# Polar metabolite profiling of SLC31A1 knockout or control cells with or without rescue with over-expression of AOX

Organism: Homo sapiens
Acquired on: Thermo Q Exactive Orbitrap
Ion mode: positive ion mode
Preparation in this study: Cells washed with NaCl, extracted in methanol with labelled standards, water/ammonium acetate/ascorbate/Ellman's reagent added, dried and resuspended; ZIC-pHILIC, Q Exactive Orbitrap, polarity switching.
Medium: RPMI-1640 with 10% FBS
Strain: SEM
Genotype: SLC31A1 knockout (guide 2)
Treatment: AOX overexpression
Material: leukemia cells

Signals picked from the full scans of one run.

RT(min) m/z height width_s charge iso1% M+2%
6.18 185.092 1.5e7 6 1 9 1
6.18 814.928 1.8e6 99 1 38 23
6.18 201.087 1.7e6 6 1 8 -
6.18 286.139 1.3e6 6 - - -
6.18 247.092 5.7e5 6 - - -
6.18 249.108 5.4e5 6 - - -
6.18 184.108 5.0e5 24 1 16 -
6.18 233.077 4.3e5 6 - - -
6.18 304.149 4.1e5 12 - - -
6.18 137.071 3.8e5 6 - - -
6.26 141.066 6.3e5 21 1 7 -
6.28 159.076 5.3e5 19 1 7 -
6.51 351.009 5.1e5 67 1 16 -
6.56 134.081 1.2e6 22 1 6 -
6.56 168.011 3.9e5 73 - - -
6.68 418.960 1.4e6 87 1 14 -
6.73 158.154 8.3e5 19 1 9 -
6.78 121.069 8.8e5 25 1 14 -
6.78 203.139 4.3e5 19 1 10 -
6.78 165.051 4.2e5 36 - - -
6.78 219.097 4.1e5 18 1 12 -
6.80 257.077 5.1e6 21 1 12 1
6.80 273.072 8.4e5 12 1 7 -
6.80 245.076 6.6e5 18 1 9 -
6.83 157.061 8.2e5 18 - - -
6.85 276.071 5.7e5 16 1 13 -
6.85 130.050 4.4e5 22 - - -
6.88 120.065 2.0e7 27 - - -
6.88 222.097 1.0e7 18 1 9 1
6.88 303.081 1.3e6 16 1 14 12
6.88 194.048 5.0e5 12 - - -
6.88 72.081 4.6e5 13 - - -
6.88 320.077 4.3e5 12 - - -
6.90 118.086 4.0e6 13 1 6 -
6.90 124.100 3.9e6 12 - - -
6.90 139.050 1.8e6 12 - - -
6.90 77.091 1.0e6 10 - - -
6.90 387.102 5.8e5 22 - - -
6.90 276.090 5.7e5 24 1 16 -
6.95 88.112 7.5e5 19 - - -
6.98 275.087 4.6e6 54 - - -
6.98 202.071 1.3e6 24 1 8 -
6.98 116.065 4.8e5 12 - - -
6.98 390.119 4.7e5 34 1 16 -
7.00 122.084 1.0e7 7 - - -
7.05 184.060 7.1e5 28 1 9 -
7.05 124.087 4.1e5 131 - - -
7.07 116.071 1.2e8 16 1 6 -
7.07 263.076 3.0e7 27 1 12 2
7.07 122.084 1.6e7 7 - - -
7.07 245.065 9.3e6 27 1 12 1
7.07 70.065 3.0e6 10 1 6 -
7.07 221.113 2.4e6 55 - - -
7.07 115.039 7.8e5 22 - - -
7.07 75.075 7.6e5 16 - - -
7.07 121.081 4.9e5 16 - - -
7.07 157.097 4.6e5 16 - - -
7.07 117.068 4.5e5 15 - - -
7.10 378.138 7.5e6 15 1 16 3
7.12 384.152 7.8e5 15 1 16 -
7.15 117.074 4.6e6 7 - - -
7.15 230.186 3.8e5 25 - - -
7.22 136.076 1.6e6 6 - - -
7.22 285.058 1.3e6 30 1 12 -
7.22 227.055 5.1e5 27 - - -
7.25 127.076 5.2e5 15 - - -
7.25 197.045 3.9e5 33 - - -
7.27 192.108 9.1e6 15 - - -
7.27 182.081 5.7e6 15 1 9 -
7.27 145.100 2.0e6 15 - - -
7.27 174.085 2.0e6 16 - - -
7.27 165.055 1.5e6 15 1 9 -
7.27 454.176 6.8e5 13 1 12 -
7.27 123.044 5.0e5 13 - - -
7.27 444.149 4.4e5 13 1 26 -
7.30 262.092 1.9e6 19 1 12 -
7.30 382.133 1.1e6 46 1 16 -
7.30 130.068 8.0e5 15 - - -
7.30 191.105 5.0e5 15 - - -
7.32 256.093 7.7e6 20 1 11 1
7.32 212.103 7.3e5 18 1 12 -
7.35 189.087 2.1e6 17 1 8 -
7.35 171.076 9.9e5 17 1 8 -
7.37 170.092 9.8e5 49 - - -
7.37 225.072 4.5e5 46 - - -
7.40 122.081 1.4e6 14 - - -
7.40 206.102 9.0e5 18 1 11 -
7.42 230.027 4.9e5 42 - - -
7.50 234.097 6.2e5 92 - - -
7.52 280.102 6.2e5 113 1 13 -
7.57 162.112 6.1e6 15 1 7 -
7.60 156.029 5.7e5 17 - - -
7.62 274.103 2.4e6 42 1 10 -
7.65 146.118 2.0e6 15 1 7 -
7.65 248.076 5.3e5 54 - - -
7.67 329.060 6.3e5 14 1 14 7
7.72 375.090 8.3e5 22 1 17 -
7.75 252.108 7.8e5 55 - - -
7.82 185.056 2.7e6 12 1 7 -
7.82 175.108 1.2e6 13 1 7 -
7.82 167.045 1.1e6 12 1 18 -
7.82 137.035 9.9e5 12 1 7 -
7.85 203.066 6.7e6 13 1 8 -
7.87 276.071 1.3e6 34 1 13 -
7.87 198.089 7.2e5 10 - - -
7.87 243.047 5.2e5 16 - - -
7.90 166.053 3.8e6 10 1 5 5
7.90 214.071 2.1e6 13 1 9 -
7.90 232.081 1.9e6 36 1 12 -
7.90 294.082 1.9e6 40 - - -
7.90 172.067 6.1e5 12 - - -
7.90 216.050 4.1e5 9 - - -
7.90 164.055 3.9e5 64 - - -
7.92 247.092 1.4e6 31 - - -
7.95 204.087 1.2e6 25 1 9 -
7.95 472.109 5.9e5 12 1 17 -
7.95 303.049 4.7e5 12 - - -
7.97 247.057 4.5e6 13 1 8 3
7.97 323.011 8.3e5 16 - - -
8.00 438.099 1.3e6 12 1 15 7
8.00 715.059 9.2e5 9 - - -
8.00 269.039 8.2e5 12 - - -
8.02 236.076 1.6e6 16 1 9 8
8.02 713.061 1.2e6 9 - - -
8.02 202.035 1.1e6 13 1 8 -
8.02 711.064 9.5e5 9 - - -
8.02 217.082 9.3e5 15 1 9 -
8.02 717.056 5.6e5 9 - - -
8.02 709.067 5.6e5 9 - - -
8.02 244.081 4.3e5 16 - - -
8.02 392.117 4.1e5 30 1 20 -
8.05 192.050 7.5e7 22 1 7 1
8.05 397.072 1.1e6 19 1 15 -
8.05 357.080 1.0e6 19 1 18 -
8.05 566.132 3.8e5 15 1 27 -
8.07 212.095 2.8e6 99 1 8 -
8.07 174.040 1.0e6 27 - - -
8.07 210.061 3.8e5 24 - - -
8.10 250.092 7.2e6 31 1 9 2
8.10 293.098 5.8e6 27 - - -
8.10 220.081 7.9e5 57 - - -
8.10 171.113 6.8e5 263 - - -
8.10 130.050 6.5e5 28 - - -
8.10 173.056 4.9e5 67 - - -
8.10 235.092 4.9e5 16 - - -
8.10 239.066 3.9e5 49 - - -
8.10 192.057 3.8e5 24 - - -
8.12 319.076 1.4e6 12 1 12 -
8.20 277.102 7.6e5 19 1 13 -
8.20 155.045 5.5e5 42 - - -
8.22 165.087 3.9e6 19 1 5 -
8.22 302.097 4.9e5 18 1 13 -
8.22 141.999 3.9e5 16 - - -
8.27 247.140 5.0e5 15 - - -
8.30 219.097 3.4e6 15 1 10 -
8.30 201.087 5.5e5 17 1 10 -
8.30 291.068 5.2e5 17 - - -
8.32 203.066 5.7e6 12 1 7 -
8.37 415.083 8.5e5 14 1 16 -
8.40 233.077 2.8e6 14 1 8 -
8.40 215.066 6.5e5 14 - - -
8.45 125.076 3.9e6 12 - - -
8.45 192.087 1.8e6 16 1 8 -
8.45 74.060 7.7e5 12 - - -
8.45 78.067 4.1e5 13 - - -
8.47 107.065 4.8e5 12 - - -
8.52 132.066 6.2e7 13 1 7 1
8.52 165.088 1.3e7 22 - - -
8.52 132.076 8.2e6 6 - - -
8.52 156.077 7.2e6 21 1 6 -
8.52 118.079 1.3e6 12 - - -
8.52 86.060 1.3e6 15 1 6 -
8.52 114.055 4.2e5 15 - - -
8.52 293.086 4.1e5 33 - - -
8.55 164.085 5.3e5 19 - - -
8.57 94.062 9.7e5 6 - - -
8.60 441.161 1.8e7 12 1 20 3
8.60 132.076 1.2e7 13 1 5 -
8.60 355.067 4.9e5 15 1 14 -
8.62 666.129 9.9e5 13 1 27 8
8.62 280.092 4.8e5 9 - - -
8.62 135.096 3.9e5 12 - - -
8.67 258.110 9.1e7 13 1 9 1
8.67 90.055 4.0e6 13 1 3 -
8.67 94.062 1.6e6 10 - - -
8.67 184.073 7.8e5 15 - - -
8.67 430.107 6.4e5 19 1 20 -
8.67 125.000 5.2e5 15 - - -
8.67 129.066 5.2e5 13 - - -
8.69 249.108 4.9e6 50 1 11 -
8.69 368.098 5.0e5 10 - - -
8.69 373.053 4.2e5 10 - - -
8.72 232.043 4.0e5 19 - - -
8.72 319.063 3.9e5 24 - - -
8.74 293.098 5.7e6 36 1 11 -
8.74 345.055 1.0e6 21 1 12 -
8.74 322.076 5.9e5 36 1 20 -
8.74 357.080 5.7e5 15 1 16 -
8.77 126.022 1.7e7 15 1 2 4
8.77 174.040 9.8e5 21 1 7 -
8.77 323.094 8.4e5 16 - - -
8.77 251.036 8.4e5 12 - - -
8.77 437.091 7.7e5 22 - - -
8.77 167.048 7.7e5 13 - - -
8.77 166.071 7.5e5 40 - - -
8.77 168.011 6.3e5 15 - - -
8.79 362.059 7.4e5 22 1 18 -
8.79 204.044 4.5e5 36 - - -
8.82 194.066 9.8e5 21 1 9 -
8.82 368.081 5.7e5 19 - - -
8.82 486.071 4.3e5 19 1 21 -
8.84 266.087 6.0e6 13 1 10 2
8.84 336.089 2.7e6 39 1 9 -
8.84 360.060 1.3e6 22 - - -
8.84 236.076 7.9e5 12 - - -
8.84 141.018 7.3e5 19 - - -
8.84 278.086 6.7e5 37 1 13 -
8.84 351.009 6.1e5 15 - - -
8.84 248.076 5.5e5 21 - - -
8.84 292.113 4.8e5 24 1 13 -
8.84 199.021 4.8e5 19 - - -
8.84 206.066 4.6e5 15 - - -
8.87 348.069 5.6e7 12 1 11 2
8.87 170.058 1.8e7 13 1 4 -
8.87 361.056 5.3e6 22 - - -
8.87 177.039 4.0e6 19 1 7 -
8.87 110.027 2.3e6 13 - - -
8.87 378.082 2.0e6 24 1 18 -
8.87 129.018 6.6e5 18 - - -
8.87 377.086 5.7e5 22 - - -
8.87 382.041 5.6e5 28 - - -
8.87 97.028 4.5e5 10 - - -
8.89 136.061 3.3e6 12 1 7 -
8.89 426.046 5.4e5 13 1 19 -
8.89 288.069 4.1e5 16 - - -
8.92 333.085 2.5e7 37 1 12 4
8.92 233.077 3.0e6 13 1 8 -
8.92 383.038 2.5e6 22 1 14 3
8.92 232.081 1.3e6 15 1 7 17
8.92 276.071 9.4e5 37 1 13 -
8.92 265.103 8.9e5 37 - - -
8.92 291.082 5.9e5 25 - - -
8.92 532.088 3.9e5 13 - - -
8.94 209.077 1.2e6 13 1 10 -
8.94 433.093 9.7e5 25 - - -
8.94 147.070 5.7e5 7 - - -
8.94 146.092 4.8e5 15 - - -
8.97 171.076 7.0e6 7 1 7 -
8.97 104.107 3.8e6 27 1 5 -
8.97 148.073 6.9e5 10 - - -
8.97 363.091 4.4e5 25 1 33 -
8.99 130.050 1.2e8 12 1 0 1
8.99 147.076 9.2e7 12 1 6 1
8.99 131.053 6.2e6 13 1 2 3
8.99 84.044 4.7e6 12 1 4 -
8.99 101.071 1.4e6 12 - - -
8.99 342.102 9.4e5 18 - - -
9.02 664.113 5.2e6 12 1 24 5
9.02 87.055 1.4e6 4 - - -
9.04 133.061 3.6e7 6 1 5 1
9.04 393.101 4.2e6 22 1 16 4
9.04 415.083 7.2e5 22 1 22 -
9.04 123.055 4.7e5 73 - - -
9.06 493.110 8.3e5 13 1 20 -
9.06 245.076 5.3e5 16 - - -
9.06 525.156 3.9e5 10 - - -
9.09 263.087 4.7e6 12 1 9 -
9.09 87.055 2.3e6 9 1 4 -
9.09 116.034 1.2e6 12 - - -
9.09 88.039 4.0e5 12 - - -
9.11 257.077 4.3e6 22 1 11 -
9.11 433.107 4.5e5 37 1 26 -
9.14 347.071 8.5e6 22 - - -
9.14 191.066 2.5e6 15 1 6 -
9.14 239.066 1.3e6 16 1 12 -
9.14 303.081 4.8e5 18 1 13 -
9.16 329.060 1.8e6 21 1 14 6
9.16 90.055 1.7e6 12 - - -
9.16 248.124 5.1e5 22 - - -
9.16 190.071 3.9e5 13 - - -
9.19 294.082 4.3e6 10 1 11 -
9.19 210.061 8.5e5 37 - - -
9.19 268.102 6.5e5 44 1 10 -
9.19 224.076 5.4e5 12 - - -
9.21 86.060 5.9e5 15 - - -
9.21 301.052 4.5e5 15 - - -
9.24 162.076 9.3e5 22 - - -
9.24 87.044 5.5e5 12 - - -
9.26 104.071 3.4e6 13 1 5 -
9.26 302.097 8.8e5 18 1 13 -
9.29 171.076 4.0e6 13 - - -
9.29 154.074 2.8e6 6 - - -
9.29 118.086 8.5e5 33 - - -
9.31 102.055 5.4e6 7 1 4 -
9.31 106.050 1.2e6 15 - - -
9.31 508.109 5.0e5 12 1 28 -
9.31 110.057 4.7e5 15 - - -
9.34 252.108 6.8e5 12 1 11 -
9.34 540.156 4.9e5 12 - - -
9.34 76.039 4.8e5 16 - - -
9.34 130.045 4.7e5 16 - - -
9.36 84.044 8.3e6 13 1 4 -
9.36 171.076 5.8e6 9 1 8 -
9.36 154.074 4.0e6 9 - - -
9.36 171.149 1.2e6 1130 - - -
9.36 558.163 5.9e5 10 1 24 -
9.36 130.046 5.0e5 9 - - -
9.36 355.067 5.0e5 15 1 14 -
9.39 148.060 1.3e8 13 1 6 1
9.39 136.064 9.7e5 12 - - -
9.39 131.034 5.7e5 15 - - -
9.39 130.055 5.3e5 13 - - -
9.39 149.057 5.3e5 13 - - -
9.39 130.054 4.6e5 7 - - -
9.39 132.054 3.8e5 15 - - -
9.41 584.144 2.1e6 12 1 23 7
9.41 459.073 6.9e5 22 1 18 -
9.44 419.081 1.9e6 18 - - -
9.44 216.063 1.5e6 12 - - -
9.44 83.060 1.1e6 204 - - -
9.44 454.118 7.3e5 18 1 20 -
9.48 184.138 7.4e5 7 - - -
9.51 184.064 3.2e6 15 - - -
9.51 339.107 8.1e5 10 - - -
9.51 437.091 7.2e5 39 - - -
9.51 156.042 5.6e5 18 - - -
9.51 427.104 5.0e5 9 - - -
9.53 367.138 2.4e7 9 1 10 1
9.53 206.055 2.4e6 15 1 6 -
9.53 185.070 1.5e6 9 - - -
9.53 86.096 5.8e5 15 - - -
9.53 166.026 4.9e5 18 - - -
9.56 184.073 4.7e8 16 1 6 1
9.56 125.000 3.2e6 15 1 3 -
9.56 134.045 5.8e5 12 - - -
9.56 691.132 5.0e5 13 1 33 -
9.56 242.126 3.7e5 12 - - -
9.58 262.050 5.8e6 18 1 5 2
9.58 98.984 8.9e5 19 - - -
9.58 398.080 7.2e5 10 - - -
9.58 176.103 7.2e5 18 - - -
9.58 139.055 5.6e5 13 - - -
9.61 505.069 2.9e7 13 1 20 8
9.61 508.072 3.7e6 13 1 16 8
9.61 688.129 3.6e6 13 1 34 14
9.61 399.143 2.6e6 18 1 17 7
9.61 184.062 1.3e6 13 - - -
9.61 159.076 6.9e5 16 - - -
9.61 184.060 6.6e5 15 - - -
9.61 710.112 4.5e5 15 1 37 19
9.63 477.080 7.5e5 34 1 23 -
9.66 527.051 6.2e5 15 1 29 -
9.68 321.092 1.8e6 19 1 14 -
9.68 184.085 7.8e5 24 - - -
9.73 173.021 1.6e6 12 - - -
9.76 184.083 1.5e6 30 - - -
9.76 184.067 1.4e6 18 - - -
9.76 104.107 6.5e5 56 - - -
9.76 136.061 5.7e5 7 - - -
9.76 320.060 4.3e5 27 - - -
9.78 250.092 2.8e6 16 1 12 -
9.78 131.118 1.4e6 22 1 8 -
9.78 74.096 1.0e6 153 - - -
9.78 294.082 5.9e5 66 1 12 -
9.78 232.081 4.5e5 36 - - -
9.81 230.066 7.7e6 18 1 9 2
9.81 611.097 8.3e5 15 1 17 -
9.83 855.057 1.0e6 13 1 26 7
9.83 450.018 9.7e5 27 1 10 -
9.86 428.035 2.2e7 15 1 11 3
9.86 210.061 7.9e5 27 1 9 -
9.86 491.032 4.4e5 18 1 26 17
9.88 120.065 8.7e5 19 - - -
9.88 325.042 4.5e5 12 1 15 -
9.88 245.113 4.3e5 15 - - -
9.91 166.071 4.4e7 18 1 5 1
9.91 320.108 1.6e6 13 1 14 -
9.91 136.062 1.6e6 27 1 6 -
9.91 296.063 7.6e5 15 1 8 -
9.93 608.088 1.9e6 13 1 22 5
9.93 83.060 8.3e5 188 - - -
9.93 204.086 5.9e5 15 1 12 -
9.93 260.076 4.3e5 36 1 13 -
9.93 348.069 3.8e5 33 - - -
10.00 293.097 4.5e6 31 1 11 -
10.08 275.087 1.1e6 21 1 14 -
10.08 360.112 9.8e5 27 1 15 4
10.08 291.082 7.6e5 12 1 14 -
10.08 324.091 4.2e5 31 1 10 -
10.08 322.076 3.8e5 31 1 10 -
10.10 231.097 5.9e5 15 1 12 -
10.13 337.087 4.0e6 14 1 11 3
10.13 249.045 5.7e5 14 - - -
10.13 248.076 5.1e5 14 1 11 -
10.16 365.067 7.8e5 29 1 8 -
10.31 391.086 3.8e5 32 1 16 -
10.38 263.123 3.8e5 14 1 10 -
10.41 335.073 4.9e5 12 1 10 -
10.46 347.071 1.4e6 27 - - -
10.51 347.058 4.3e5 18 - - -
